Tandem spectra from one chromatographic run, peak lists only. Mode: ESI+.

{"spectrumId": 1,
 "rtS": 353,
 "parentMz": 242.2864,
 "x": [79.0011, 81.0674, 121.0765, 128.0187, 128.0841, 129.0485, 149.0575, 199.1963, 242.2882],
 "RelativeIntensity": [12, 8, 12, 5, 20, 23, 19, 13, 100]}

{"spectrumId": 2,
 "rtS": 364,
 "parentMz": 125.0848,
 "x": [81.0563, 83.0598, 84.0416, 97.0090, 114.8458],
 "RelativeIntensity": [36, 100, 37, 47, 12]}

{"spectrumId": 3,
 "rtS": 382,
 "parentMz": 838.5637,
 "x": [86.0969, 125.0006, 184.0744, 185.0770, 651.5358, 653.5506],
 "RelativeIntensity": [19, 15, 100, 5, 7, 4]}

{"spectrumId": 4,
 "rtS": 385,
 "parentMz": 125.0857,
 "x": [78.0357, 80.0469, 81.0519, 83.0600, 84.0540, 84.0781, 107.0642, 119.9618],
 "RelativeIntensity": [16, 13, 13, 100, 18, 14, 37, 16]}

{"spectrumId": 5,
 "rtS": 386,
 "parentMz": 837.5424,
 "x": [79.0545, 86.0966, 91.0543, 95.0862, 124.9997, 184.0741, 185.0774, 651.5353, 653.5487],
 "RelativeIntensity": [4, 20, 4, 5, 16, 100, 6, 7, 5]}

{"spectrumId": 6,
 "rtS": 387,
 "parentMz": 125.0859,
 "x": [81.0506, 83.0598, 84.0558, 107.0601, 125.0886],
 "RelativeIntensity": [21, 100, 16, 57, 75]}

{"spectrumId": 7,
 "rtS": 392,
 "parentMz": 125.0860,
 "x": [81.0564, 83.0591, 84.0452, 93.0620, 97.0716, 107.0595, 108.9011, 125.0893],
 "RelativeIntensity": [30, 100, 50, 30, 33, 63, 24, 50]}

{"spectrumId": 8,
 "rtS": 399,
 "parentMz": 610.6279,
 "x": [86.0959, 125.0009, 184.0743, 281.2950, 282.2799, 283.2821, 299.3087, 300.3146, 309.3265, 310.3105, 311.3127, 327.3412, 565.5683, 566.5551],
 "RelativeIntensity": [4, 5, 25, 15, 100, 19, 7, 4, 9, 92, 17, 12, 8, 5]}

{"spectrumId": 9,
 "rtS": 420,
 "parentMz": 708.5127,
 "x": [147.1192, 184.0733, 251.0492, 307.1073, 327.0798, 328.0813, 383.1386, 384.1463, 385.1512, 439.2045, 440.2048, 441.2072, 495.2666, 496.2698, 497.2732, 551.3308, 552.3276, 553.3360, 607.3922, 608.3924, 663.4542, 664.4613],
 "RelativeIntensity": [14, 8, 15, 9, 48, 11, 60, 9, 6, 68, 16, 5, 100, 37, 7, 56, 18, 5, 50, 18, 30, 6]}

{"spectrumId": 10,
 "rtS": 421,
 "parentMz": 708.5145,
 "x": [147.1169, 148.1227, 184.0728, 251.0482, 307.1081, 327.0794, 328.0837, 383.1412, 384.1454, 439.2060, 440.2066, 495.2685, 496.2680, 497.2698, 551.3306, 552.3358, 553.3369, 607.3895, 608.4022, 663.4531, 664.4544, 708.5187],
 "RelativeIntensity": [17, 5, 10, 26, 9, 87, 15, 86, 18, 78, 17, 100, 29, 6, 56, 15, 4, 35, 16, 37, 7, 14]}

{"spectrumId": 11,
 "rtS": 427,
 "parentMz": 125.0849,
 "x": [79.0567, 80.0485, 83.0591, 84.0471, 84.0590, 106.0628, 107.0571, 108.0595],
 "RelativeIntensity": [17, 15, 100, 29, 36, 19, 29, 16]}

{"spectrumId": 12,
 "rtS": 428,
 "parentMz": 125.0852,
 "x": [78.0363, 80.0508, 81.0516, 83.0605, 84.0554, 85.0267, 107.0334, 107.0614, 108.0464, 125.0828],
 "RelativeIntensity": [8, 16, 5, 100, 26, 9, 9, 13, 8, 62]}

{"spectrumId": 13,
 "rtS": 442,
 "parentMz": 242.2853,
 "x": [129.0449, 143.0592, 199.0998, 201.1062, 207.1343, 215.1340, 223.1598, 242.2888],
 "RelativeIntensity": [9, 7, 13, 12, 5, 7, 8, 100]}

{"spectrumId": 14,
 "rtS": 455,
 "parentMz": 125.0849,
 "x": [79.0537, 82.0527, 82.9395, 83.0602, 84.0547, 97.0480, 97.0838, 107.0641, 109.0505, 123.0569, 125.0853],
 "RelativeIntensity": [5, 6, 7, 100, 16, 16, 6, 4, 4, 6, 40]}

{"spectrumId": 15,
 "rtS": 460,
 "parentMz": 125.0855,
 "x": [81.0539, 83.0600, 84.0480, 84.0597, 107.0614, 125.0819],
 "RelativeIntensity": [6, 100, 19, 19, 37, 58]}

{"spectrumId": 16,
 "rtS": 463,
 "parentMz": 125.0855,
 "x": [80.0099, 80.0488, 81.0540, 83.0602, 84.0468, 96.0690, 107.0584, 108.0520, 125.0849],
 "RelativeIntensity": [10, 7, 11, 100, 43, 9, 24, 18, 100]}

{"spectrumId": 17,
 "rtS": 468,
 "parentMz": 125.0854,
 "x": [83.0589, 84.0654, 107.0614, 108.0627, 125.0856],
 "RelativeIntensity": [24, 30, 22, 6, 100]}

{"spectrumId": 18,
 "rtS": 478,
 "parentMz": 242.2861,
 "x": [79.0254, 84.0808, 93.0731, 109.0982, 123.0820, 129.0527, 181.1184, 196.0826, 199.1018, 226.1516, 242.2887],
 "RelativeIntensity": [10, 10, 16, 9, 10, 10, 8, 6, 5, 8, 100]}

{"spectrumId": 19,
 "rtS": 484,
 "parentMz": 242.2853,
 "x": [86.0306, 132.0599, 133.0199, 145.0421, 145.0771, 207.0898, 242.2887],
 "RelativeIntensity": [7, 8, 8, 8, 15, 8, 100]}

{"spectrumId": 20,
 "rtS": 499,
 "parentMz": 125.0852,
 "x": [83.0605, 84.0554, 105.0464, 107.0590, 125.0841],
 "RelativeIntensity": [100, 17, 7, 8, 59]}

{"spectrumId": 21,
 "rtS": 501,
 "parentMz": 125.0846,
 "x": [81.0541, 83.0612, 84.0551, 107.0622, 125.0873],
 "RelativeIntensity": [4, 100, 17, 13, 56]}

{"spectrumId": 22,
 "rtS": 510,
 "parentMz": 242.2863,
 "x": [81.0689, 103.0356, 112.0395, 113.0176, 123.0768, 129.0487, 146.0946, 162.0891, 162.1036, 183.0931, 203.1547, 210.1431],
 "RelativeIntensity": [47, 44, 55, 34, 43, 100, 36, 33, 27, 33, 34, 25]}

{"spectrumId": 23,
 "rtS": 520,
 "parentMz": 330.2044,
 "x": [83.0607, 95.0815, 110.0709, 123.0817, 124.0895, 125.0715, 148.0937, 164.1013, 165.1122, 166.0996, 172.0936, 188.1067, 200.1089, 202.0871, 206.1406, 206.9063, 207.0217, 207.1284, 208.0394, 216.1009, 248.1469, 330.2001],
 "RelativeIntensity": [67, 4, 7, 12, 100, 10, 39, 8, 25, 9, 16, 9, 7, 10, 16, 5, 7, 42, 6, 14, 10, 10]}

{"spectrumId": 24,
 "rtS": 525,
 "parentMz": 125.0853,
 "x": [81.0532, 83.0611, 84.0562, 107.0600, 108.0631, 125.0860],
 "RelativeIntensity": [14, 100, 22, 36, 14, 49]}

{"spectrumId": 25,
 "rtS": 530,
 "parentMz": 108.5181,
 "x": [92.9444, 97.0105, 98.0078, 106.0157],
 "RelativeIntensity": [6, 52, 13, 100]}

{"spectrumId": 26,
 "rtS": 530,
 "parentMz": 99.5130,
 "x": [74.9377, 76.9333, 83.9964, 88.9992, 94.9445, 97.0102],
 "RelativeIntensity": [9, 11, 10, 14, 28, 100]}

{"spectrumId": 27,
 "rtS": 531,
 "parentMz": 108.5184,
 "x": [88.0056, 89.9536, 96.0123, 97.0095, 97.0498, 98.0046, 98.0264, 106.0166, 107.0146],
 "RelativeIntensity": [11, 10, 15, 72, 8, 12, 11, 100, 28]}

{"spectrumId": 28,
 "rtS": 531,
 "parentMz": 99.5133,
 "x": [74.9343, 92.9502, 93.9564, 97.0085, 98.0018],
 "RelativeIntensity": [8, 19, 12, 100, 28]}

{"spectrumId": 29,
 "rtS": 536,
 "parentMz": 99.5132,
 "x": [74.9386, 84.0020, 84.9443, 88.0069, 89.9489, 92.9464, 96.0101, 97.0108, 98.0062],
 "RelativeIntensity": [8, 11, 8, 15, 9, 26, 15, 100, 11]}

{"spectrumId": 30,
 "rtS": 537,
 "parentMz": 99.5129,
 "x": [74.9384, 75.9347, 87.0042, 88.0082, 90.9484, 92.9474, 93.9531, 94.0093, 96.0093, 97.0105, 98.0087],
 "RelativeIntensity": [13, 16, 30, 17, 22, 34, 12, 16, 35, 100, 19]}

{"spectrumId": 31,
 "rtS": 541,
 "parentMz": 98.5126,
 "x": [74.9356, 74.9976, 84.0023, 87.0056, 88.0045, 90.9474, 96.0113, 96.1042, 97.0113],
 "RelativeIntensity": [9, 13, 20, 34, 12, 14, 100, 9, 49]}

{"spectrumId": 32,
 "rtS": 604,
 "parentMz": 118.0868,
 "x": [93.9539, 94.9408, 103.9954, 118.0889],
 "RelativeIntensity": [14, 15, 13, 100]}

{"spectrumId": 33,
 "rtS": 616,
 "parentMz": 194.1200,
 "x": [79.0531, 84.9615, 90.9489, 92.8987, 95.0502, 102.9706, 106.9700, 107.0492, 108.0552, 108.9581, 116.9677, 117.0709, 118.9537, 125.0190, 134.9778, 135.0422, 136.0479, 136.9311, 150.9713, 154.9418, 188.9238, 188.9757],
 "RelativeIntensity": [7, 19, 12, 6, 7, 6, 5, 100, 5, 13, 7, 8, 9, 7, 5, 41, 6, 7, 8, 8, 6, 7]}

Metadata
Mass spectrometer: maXis
This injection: run type: blank
Dataset: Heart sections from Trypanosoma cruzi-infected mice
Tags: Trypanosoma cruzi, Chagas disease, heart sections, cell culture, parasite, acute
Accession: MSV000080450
